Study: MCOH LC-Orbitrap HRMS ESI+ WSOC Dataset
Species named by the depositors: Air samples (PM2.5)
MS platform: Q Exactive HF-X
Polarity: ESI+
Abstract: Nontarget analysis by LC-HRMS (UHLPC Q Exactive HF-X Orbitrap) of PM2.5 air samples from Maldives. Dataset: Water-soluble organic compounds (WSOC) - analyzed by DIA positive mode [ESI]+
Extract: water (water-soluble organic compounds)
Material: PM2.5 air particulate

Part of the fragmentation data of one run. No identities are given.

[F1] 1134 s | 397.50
mass;rel. int. %
89.066;100
59.061;97
133.086;86
57.070;85
244.093;70
239.149;65
283.175;62
71.086;60
195.123;51
113.034;40
69.070;36
55.054;36
95.090;35
81.077;35
85.108;32
177.112;32
67.054;32
107.050;28
109.101;26
80.955;24
151.096;23
79.059;22
70.029;22
83.093;21
91.059;20
149.023;20
313.273;19
284.085;19
127.112;18
65.039;18
114.091;15
69.992;15
97.104;15
132.003;15
326.018;14
344.029;14

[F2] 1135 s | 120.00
mass;rel. int. %
59.049;100
65.039;70
100.079;53
58.065;34
55.054;34
91.059;25
67.054;25
79.059;24
59.073;23
58.029;23
98.987;22
69.070;21
118.086;20
95.053;16
62.929;15
53.002;14
53.039;14
81.077;13
105.046;12
69.034;12
50.015;12
105.071;11
69.992;11
60.045;10
51.023;9
112.099;8
56.050;8
93.074;8
55.018;8
74.015;7
107.050;7
70.065;7
57.034;7
71.049;7
64.927;7
114.091;6

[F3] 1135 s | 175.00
mass;rel. int. %
65.039;100
149.023;86
79.059;75
113.034;66
138.993;56
62.929;51
70.029;44
121.028;44
163.039;41
69.992;37
119.049;31
91.059;31
63.023;30
95.053;29
140.991;27
121.039;25
135.044;24
83.093;24
55.054;24
64.927;24
51.023;23
53.039;22
105.046;22
81.077;22
105.035;22
72.044;20
95.090;16
67.054;15
133.028;15
93.074;15
107.087;14
149.034;13
105.071;13
123.080;13
53.002;13
118.086;12

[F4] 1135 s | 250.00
mass;rel. int. %
113.034;100
244.092;92
69.992;76
200.066;64
182.056;50
70.029;29
245.096;9
156.040;9
226.082;6
201.070;5
114.038;5
149.023;4
183.060;4

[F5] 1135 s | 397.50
mass;rel. int. %
89.066;100
59.061;96
57.070;95
133.086;82
244.092;78
71.086;63
239.149;62
283.175;60
195.123;50
113.034;48
95.090;38
55.054;37
69.070;37
85.108;36
81.077;36
67.054;34
177.112;32
107.050;28
109.101;28
151.096;25
70.029;24
83.093;24
79.059;23
80.955;22
313.273;21
91.059;21
149.023;20
65.039;20
284.085;18
127.112;17
114.091;17
97.104;17
69.992;16
57.034;15
193.013;15
132.003;14

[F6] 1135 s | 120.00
mass;rel. int. %
59.049;100
65.039;53
100.079;47
55.054;33
58.065;30
67.054;24
69.070;22
58.029;21
91.059;21
59.073;20
79.059;20
118.086;18
98.987;17
53.039;14
62.929;13
81.077;13
95.053;13
60.045;12
53.002;12
50.015;11
105.046;10
69.992;10
51.023;10
69.034;9
56.050;8
112.099;8
105.071;7
71.049;7
93.074;6
95.090;6
57.034;6
55.018;6
70.065;6
74.015;6
64.927;6
96.049;5

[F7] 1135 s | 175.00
mass;rel. int. %
65.039;100
149.023;88
113.034;84
79.059;78
62.929;58
70.029;52
138.993;48
163.039;48
121.028;46
69.992;45
119.049;36
91.059;35
63.023;33
95.053;30
51.023;30
55.055;30
64.927;28
135.044;28
83.093;27
121.039;26
53.039;25
72.044;23
105.035;23
105.046;23
81.077;21
140.991;20
93.074;18
133.028;18
67.054;17
95.090;17
123.080;16
105.071;16
107.087;16
109.065;14
50.015;13
156.040;13

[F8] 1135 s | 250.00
mass;rel. int. %
113.034;100
244.092;85
69.992;78
200.066;59
182.056;49
70.029;29
156.040;9
245.096;8
226.082;6
114.038;5
149.023;4
201.070;4
183.060;3

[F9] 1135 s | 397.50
mass;rel. int. %
89.066;100
59.061;98
57.070;92
244.093;89
133.086;81
239.149;64
71.086;62
283.175;60
113.034;55
195.123;50
55.054;41
95.090;40
69.070;39
67.054;38
85.108;38
81.077;38
107.050;31
177.112;30
109.101;28
79.059;27
313.273;26
151.096;25
70.029;24
91.059;24
80.955;24
83.093;23
149.023;22
65.039;19
127.112;19
284.085;19
114.091;17
97.104;16
69.992;15
182.056;15
57.034;14
326.018;14

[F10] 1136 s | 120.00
mass;rel. int. %
59.049;100
65.039;70
100.079;46
58.065;37
55.054;34
67.054;28
59.073;27
91.059;27
79.059;23
69.070;23
58.029;22
118.086;22
98.987;21
62.929;16
53.039;16
95.053;14
53.002;14
81.077;13
69.992;13
105.046;12
50.015;11
69.034;11
60.045;11
51.023;11
112.099;9
56.050;8
55.018;8
105.071;8
93.074;7
64.927;7
70.065;6
71.049;6
57.034;6
74.015;6
114.091;6
93.038;6

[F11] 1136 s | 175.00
mass;rel. int. %
65.039;100
149.023;79
113.034;75
79.059;75
62.929;54
70.029;53
138.993;53
69.992;43
121.028;41
163.039;39
119.049;34
63.023;32
91.059;32
95.053;29
64.927;26
83.093;26
51.023;26
55.054;24
121.039;24
140.991;24
135.044;24
53.039;24
105.046;22
72.044;21
105.035;20
81.077;20
67.054;17
93.074;16
133.028;15
95.090;14
156.040;13
123.080;13
105.071;13
107.087;13
109.065;13
149.034;13

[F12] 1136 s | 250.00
mass;rel. int. %
113.034;100
244.092;82
69.992;75
200.066;60
182.056;47
70.029;29
245.096;9
156.040;8
226.082;5
201.070;5
114.038;4
149.023;4
183.059;3
